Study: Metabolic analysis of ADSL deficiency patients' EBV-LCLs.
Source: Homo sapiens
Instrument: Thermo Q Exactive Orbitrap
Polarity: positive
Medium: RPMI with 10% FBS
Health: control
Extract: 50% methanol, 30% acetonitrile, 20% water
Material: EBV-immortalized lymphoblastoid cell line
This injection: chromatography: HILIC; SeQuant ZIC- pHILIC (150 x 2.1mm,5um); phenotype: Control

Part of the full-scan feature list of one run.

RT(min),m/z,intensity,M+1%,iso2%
2.34,239.106,5.2e5,-,-
2.34,317.143,2.1e5,-,-
2.34,189.073,1.7e5,-,-
2.34,187.058,1.1e5,-,-
2.34,164.067,9.8e4,-,-
2.36,296.918,1.1e5,-,-
2.36,320.243,1.0e5,-,-
2.36,261.088,9.9e4,-,-
2.36,233.158,9.6e4,-,-
2.38,168.946,3.1e5,-,-
2.38,144.928,1.9e5,-,-
2.38,275.258,9.1e4,-,-
2.40,171.084,1.0e5,-,-
2.40,358.050,1.0e5,-,-
2.40,288.225,9.6e4,-,-
2.40,252.189,9.0e4,-,-
2.42,540.447,1.0e5,-,-
2.45,353.936,1.2e5,-,-
2.45,177.055,8.2e4,-,-
2.47,215.125,4.3e5,-,-
2.47,273.167,4.3e5,-,-
2.47,125.107,3.3e5,-,-
2.47,350.326,2.6e5,-,-
2.47,120.102,2.5e5,-,-
2.47,520.509,1.7e5,-,-
2.47,250.988,1.1e5,-,-
2.47,395.356,1.1e5,-,-
2.47,179.128,1.0e5,-,-
2.47,775.604,8.8e4,-,-
2.49,251.185,6.1e5,-,-
2.49,354.285,2.8e5,-,-
2.49,229.141,2.5e5,-,-
2.49,380.337,2.4e5,-,-
2.49,512.416,1.5e5,-,-
2.49,257.136,1.3e5,-,-
2.49,251.176,1.3e5,-,-
2.49,242.158,1.1e5,-,-
2.49,434.312,1.0e5,-,-
2.49,794.568,1.0e5,-,-
2.49,259.152,9.5e4,-,-
2.49,537.166,8.4e4,-,-
2.49,115.075,8.4e4,-,-
2.51,482.405,3.5e5,-,-
2.51,332.186,3.4e5,27,-
2.51,408.368,2.8e5,-,-
2.51,452.395,2.7e5,-,-
2.51,221.170,2.5e5,-,-
2.51,364.342,2.1e5,-,-
2.51,198.185,1.8e5,-,-
2.51,401.248,1.3e5,-,-
2.51,235.154,1.3e5,-,-
2.51,172.169,8.7e4,-,-
2.51,725.556,8.4e4,-,-
2.53,151.123,5.6e5,-,-
2.53,313.176,4.9e5,-,-
2.53,249.135,4.5e5,-,-
2.53,424.363,3.2e5,-,-
2.53,257.149,3.1e5,-,-
2.53,208.108,3.1e5,-,-
2.53,335.158,2.9e5,-,-
2.53,205.109,2.7e5,-,-
2.53,244.191,2.5e5,-,-
2.53,526.431,2.5e5,-,-
2.53,151.033,2.4e5,-,-
2.53,468.390,2.2e5,-,-
2.53,152.949,1.7e5,-,-
2.53,273.135,1.7e5,-,-
2.53,338.161,1.7e5,-,-
2.53,610.184,1.5e5,-,-
2.53,114.066,1.5e5,-,-
2.53,169.134,1.4e5,-,-
2.53,780.634,1.2e5,-,-
2.53,264.159,1.0e5,-,-
2.53,675.543,1.0e5,-,-
2.53,197.117,1.0e5,-,-
2.53,414.260,9.8e4,-,-
2.53,288.253,9.7e4,-,-
2.53,266.174,9.2e4,-,-
2.55,230.140,1.1e6,17,-
2.55,100.076,8.7e5,-,-
2.55,102.091,8.2e5,-,-
2.55,256.166,4.6e5,-,-
2.55,394.353,4.5e5,-,-
2.55,466.330,4.2e5,-,-
2.55,270.181,3.9e5,-,-
2.55,123.092,3.4e5,-,-
2.55,240.171,3.2e5,-,-
2.55,191.082,3.1e5,-,-
2.55,271.166,2.7e5,-,-
2.55,193.134,2.5e5,-,-
2.55,295.167,2.1e5,-,-
2.55,254.140,2.0e5,-,-
2.55,162.128,1.9e5,-,-
2.55,337.177,1.8e5,-,-
2.55,147.055,1.7e5,-,-
2.55,336.311,1.3e5,-,-
2.55,288.144,1.2e5,-,-
2.57,446.260,9.6e5,-,-
2.57,482.324,8.0e5,-,-
2.57,524.372,7.2e5,-,-
2.57,343.295,7.1e5,-,-
2.57,316.197,6.4e5,-,-
2.57,306.181,6.3e5,-,-
2.57,127.087,6.2e5,-,-
2.57,228.123,6.1e5,-,-
2.57,96.044,6.0e5,-,-
2.57,341.181,5.9e5,-,-
2.57,522.356,5.8e5,-,-
2.57,214.253,5.6e5,-,-
2.57,490.286,5.2e5,-,-
2.57,173.092,5.1e5,-,-
2.57,438.298,3.7e5,-,-
2.57,302.305,3.6e5,-,-
2.57,272.150,3.4e5,-,-
2.57,356.192,3.4e5,-,-
2.57,296.170,3.2e5,-,-
2.57,254.160,2.9e5,-,-
2.57,280.166,2.8e5,-,-
2.57,153.091,2.6e5,-,-
2.57,198.149,2.5e5,-,-
2.57,98.071,2.5e5,-,-
2.57,200.128,2.4e5,-,-
2.57,208.119,2.4e5,-,-
2.57,342.202,2.2e5,-,-
2.57,290.161,2.2e5,-,-
2.57,272.170,2.1e5,-,-
2.57,216.160,2.0e5,-,-
2.57,111.055,2.0e5,-,-
2.57,252.159,1.9e5,-,-
2.57,244.118,1.9e5,-,-
2.57,149.071,1.8e5,-,-
2.57,242.284,1.7e5,-,-
2.57,183.113,1.6e5,-,-
2.57,107.070,1.6e5,-,-
2.57,268.154,1.5e5,-,-
2.57,210.170,1.5e5,-,-
2.57,182.118,1.3e5,-,-
2.57,296.150,1.3e5,-,-
2.57,214.144,1.2e5,-,-
2.59,275.110,1.2e6,-,-
2.59,164.092,1.1e6,-,-
2.59,210.110,1.1e6,-,-
2.59,367.208,1.0e6,-,-
2.59,146.060,1.0e6,-,-
2.59,163.097,1.0e6,-,-
2.59,290.269,9.9e5,-,-
2.59,319.136,9.2e5,-,-
2.59,300.165,9.0e5,-,-
2.59,427.240,8.9e5,-,-
2.59,405.199,8.2e5,-,-
2.59,144.066,7.8e5,-,-
2.59,158.081,7.7e5,-,-
2.59,252.144,7.2e5,-,-
2.59,164.082,7.2e5,-,-
2.59,215.139,6.9e5,-,-
2.59,191.092,6.4e5,-,-
2.59,97.040,6.3e5,-,-
2.59,298.186,6.1e5,-,-
2.59,268.139,5.8e5,-,-
2.59,235.118,5.5e5,-,-
2.59,147.076,5.5e5,-,-
2.59,229.097,5.4e5,-,-
2.59,280.175,5.4e5,-,-
2.59,138.055,5.3e5,-,-
2.59,140.071,5.3e5,-,-
2.59,174.055,5.2e5,-,-
2.59,312.165,4.8e5,-,-
2.59,203.139,4.6e5,-,-
2.59,142.123,4.5e5,-,-
2.59,217.155,4.4e5,-,-
2.59,166.086,4.3e5,-,-
2.59,206.140,4.1e5,-,-
2.59,234.134,4.1e5,-,-
2.59,198.113,4.0e5,-,-
2.59,342.176,3.9e5,-,-
2.59,157.097,3.9e5,-,-
2.59,232.118,3.8e5,-,-
2.59,138.066,3.7e5,-,-
2.59,103.039,3.6e5,-,-
2.59,142.086,3.6e5,-,-
2.59,229.118,3.5e5,-,-
2.59,277.139,3.4e5,-,-
2.59,184.133,3.2e5,-,-
2.59,216.123,2.8e5,-,-
2.59,185.092,2.7e5,-,-
2.59,237.123,2.7e5,-,-
2.59,416.213,2.6e5,-,-
2.59,154.086,2.5e5,-,-
2.59,257.100,2.5e5,-,-
2.59,169.097,2.5e5,-,-
2.59,133.086,2.5e5,-,-
2.59,110.071,2.3e5,-,-
2.59,219.134,2.3e5,-,-
2.59,196.096,2.3e5,-,-
2.59,159.113,2.3e5,-,-
2.59,148.087,2.3e5,-,-
2.59,219.123,2.2e5,-,-
2.59,199.108,2.0e5,-,-
2.59,112.076,2.0e5,-,-
2.59,131.070,2.0e5,-,-
2.59,102.055,1.9e5,-,-
2.59,107.060,1.8e5,-,-
2.59,258.134,1.8e5,-,-
2.59,87.044,1.5e5,-,-
2.59,248.150,1.5e5,-,-
2.59,89.071,1.4e5,-,-
2.59,130.123,1.3e5,-,-
2.61,192.123,1.0e6,-,-
2.61,236.149,9.6e5,-,-
2.61,263.096,8.5e5,-,-
2.61,326.378,7.3e5,-,-
2.61,275.121,7.3e5,-,-
2.61,259.129,7.0e5,-,-
2.61,140.082,6.3e5,-,-
2.61,235.129,4.8e5,-,-
2.61,124.039,3.9e5,-,-
2.61,215.089,3.7e5,-,-
2.61,445.190,2.7e5,-,-
2.61,128.107,2.1e5,-,-
2.61,218.102,1.3e5,-,-
2.61,153.102,8.5e4,-,-
2.63,126.066,5.7e5,-,-
2.63,156.102,4.5e5,-,-
2.63,174.113,3.8e5,-,-
2.63,124.076,2.7e5,-,-
2.63,139.075,1.6e5,-,-
2.65,312.362,3.2e5,27,-
2.65,169.061,1.3e5,-,-
2.65,189.087,1.0e5,-,-
2.67,134.081,1.1e6,-,-
2.70,176.092,5.8e5,-,-
2.70,106.086,4.6e5,-,-
2.70,100.112,3.8e5,-,-
2.70,99.055,3.4e5,-,-
2.70,134.060,3.0e5,-,-
2.70,120.056,1.5e5,-,-
2.70,117.066,1.2e5,-,-
2.70,146.165,9.4e4,-,-
2.70,160.133,9.3e4,-,-
2.72,90.091,4.5e5,-,-
2.72,183.074,3.6e5,-,-
2.72,112.087,3.1e5,-,-
2.72,194.102,1.9e5,-,-
2.72,250.988,1.6e5,-,-
2.72,186.222,1.1e5,-,-
2.72,762.591,1.1e5,-,-
2.72,188.958,9.0e4,-,-
2.72,224.186,8.4e4,-,-
2.72,209.154,8.4e4,-,-
2.76,128.071,3.5e5,-,-
2.76,332.331,3.4e5,-,-
2.76,244.154,1.5e5,-,-
2.76,430.389,1.4e5,-,-
2.76,365.207,1.1e5,-,-
2.76,483.408,8.5e4,-,-
2.78,98.984,2.4e5,-,-
2.78,152.047,1.4e5,-,-
2.78,187.999,1.4e5,-,-
2.80,137.046,1.1e5,-,-
2.80,151.087,8.5e4,-,-
2.82,284.331,4.5e5,20,-
2.82,145.097,2.6e5,-,-
2.82,113.071,1.5e5,-,-
2.82,221.116,1.5e5,-,-
2.82,212.084,1.4e5,-,-
2.82,537.165,1.0e5,-,-
2.82,270.106,9.9e4,-,-
2.82,179.128,9.5e4,-,-
2.82,370.368,8.4e4,-,-
2.84,146.081,6.0e5,-,-
2.84,264.082,1.5e5,-,-
2.84,226.069,1.3e5,-,-
2.84,258.074,8.9e4,-,-
2.86,164.092,1.1e6,-,-
2.86,304.074,1.1e5,-,-
2.86,248.124,9.3e4,-,-
2.86,176.038,9.2e4,-,-
2.88,191.128,9.3e4,-,-
2.88,221.138,8.7e4,-,-
2.91,344.035,2.0e5,-,-
2.91,90.055,1.9e5,-,-
2.91,402.358,1.3e5,-,-
2.91,167.107,1.0e5,-,-
2.93,245.113,1.1e6,11,-
2.93,295.161,1.1e6,11,-
2.93,192.123,7.9e5,-,-
2.93,304.300,7.6e5,-,-
2.93,235.129,5.9e5,-,-
2.93,180.066,1.9e5,-,-
2.93,196.097,1.5e5,-,-
2.93,100.039,1.2e5,-,-
2.93,140.071,1.2e5,-,-
2.93,401.164,1.2e5,-,-
2.93,360.047,9.8e4,-,-
2.97,184.097,2.4e5,-,-
2.97,277.139,2.1e5,-,-
2.97,453.188,1.4e5,-,-
2.97,151.061,8.5e4,-,-
3.01,305.303,2.0e5,-,-
3.01,212.128,9.5e4,-,-
3.03,231.095,4.6e5,-,-
3.03,139.018,3.9e5,-,-
3.03,74.096,3.7e5,-,-
3.03,171.063,3.0e5,-,-
3.03,220.109,1.9e5,-,-
3.03,159.076,1.5e5,-,-
3.03,220.083,9.4e4,-,-
3.05,165.076,9.4e5,-,-
3.05,191.103,1.9e5,-,-
3.05,103.039,1.9e5,-,-
3.05,115.123,1.3e5,-,-
3.05,181.058,9.3e4,-,-
3.05,74.060,9.2e4,-,-
3.08,183.113,8.4e4,-,-
3.10,144.066,5.7e5,-,-
3.10,196.118,1.2e5,-,-
3.10,246.099,1.0e5,-,-
3.10,98.060,8.7e4,-,-
3.10,229.141,8.4e4,-,-
3.12,98.984,2.9e5,-,-
3.12,199.091,1.1e5,-,-
3.14,132.066,4.4e5,-,-
3.14,141.088,4.3e5,-,-
3.14,147.065,1.8e5,-,-
3.14,291.155,1.7e5,-,-
3.14,137.046,1.3e5,-,-
3.14,309.204,1.1e5,-,-
3.14,183.106,8.3e4,-,-
3.16,245.095,4.9e5,-,-
3.16,269.101,1.9e5,-,-
3.16,257.113,8.7e4,-,-
3.18,251.077,1.5e5,-,-
3.18,275.104,1.5e5,-,-
3.18,174.076,1.3e5,-,-
3.18,296.051,1.0e5,-,-
3.18,267.077,8.9e4,-,-
3.20,182.102,1.1e6,-,-
3.20,168.946,3.6e5,-,-
3.20,305.252,3.3e5,-,-
3.20,156.066,2.7e5,-,-
3.20,479.192,2.6e5,23,-
3.20,231.143,1.4e5,-,-
3.20,119.070,1.3e5,-,-
3.20,256.059,1.2e5,-,-
3.20,178.107,1.2e5,-,-
3.20,235.154,1.2e5,-,-
3.20,97.991,1.1e5,-,-
3.20,197.117,9.8e4,-,-
3.20,120.066,9.5e4,-,-
3.20,153.091,9.4e4,-,-
3.20,228.084,8.4e4,-,-
3.20,195.113,8.1e4,-,-
3.22,127.050,2.4e5,-,-
3.22,112.051,2.4e5,-,-
3.22,149.092,1.9e5,-,-
3.22,258.108,1.6e5,-,-
3.22,210.085,1.2e5,-,-
3.22,358.050,1.0e5,-,-
3.24,112.062,3.1e5,-,-
3.24,168.066,2.7e5,-,-
3.24,275.124,2.0e5,-,-
3.24,274.910,1.5e5,-,-
3.24,128.082,1.2e5,-,-
3.24,201.087,1.2e5,-,-
3.27,141.114,7.6e5,-,-
3.27,445.165,1.2e5,-,-
3.27,180.159,1.2e5,-,-
3.27,115.095,1.0e5,-,-
3.29,180.045,1.6e5,-,-
3.29,430.071,8.3e4,-,-
3.31,353.116,2.3e5,-,-
3.31,250.118,8.6e4,-,-
3.33,215.139,1.9e5,-,-
3.35,141.066,6.2e5,-,-
3.35,180.087,9.7e4,-,-
3.37,96.044,2.2e5,-,-
3.37,258.170,2.1e5,-,-
3.37,215.064,8.3e4,-,-
3.39,314.180,1.1e5,-,-
3.39,124.082,8.2e4,-,-
3.41,114.091,1.1e6,-,-
3.41,125.090,6.7e5,-,-
3.41,148.060,3.5e5,-,-
3.41,114.061,2.2e5,-,-
3.41,144.928,1.9e5,-,-
3.41,212.085,1.6e5,-,-
3.41,140.071,1.2e5,-,-
3.43,167.082,1.7e5,-,-
3.43,174.992,9.0e4,-,-
3.43,142.117,8.9e4,-,-
3.45,152.022,1.8e5,-,-
3.45,203.139,1.2e5,-,-
3.45,114.099,1.1e5,-,-
3.45,218.130,9.0e4,-,-
3.47,352.198,1.8e5,-,-
3.47,155.093,1.4e5,-,-
3.49,120.081,8.7e5,-,-
3.49,325.154,4.0e5,-,-
3.49,175.108,1.1e5,-,-
3.49,100.039,1.1e5,-,-
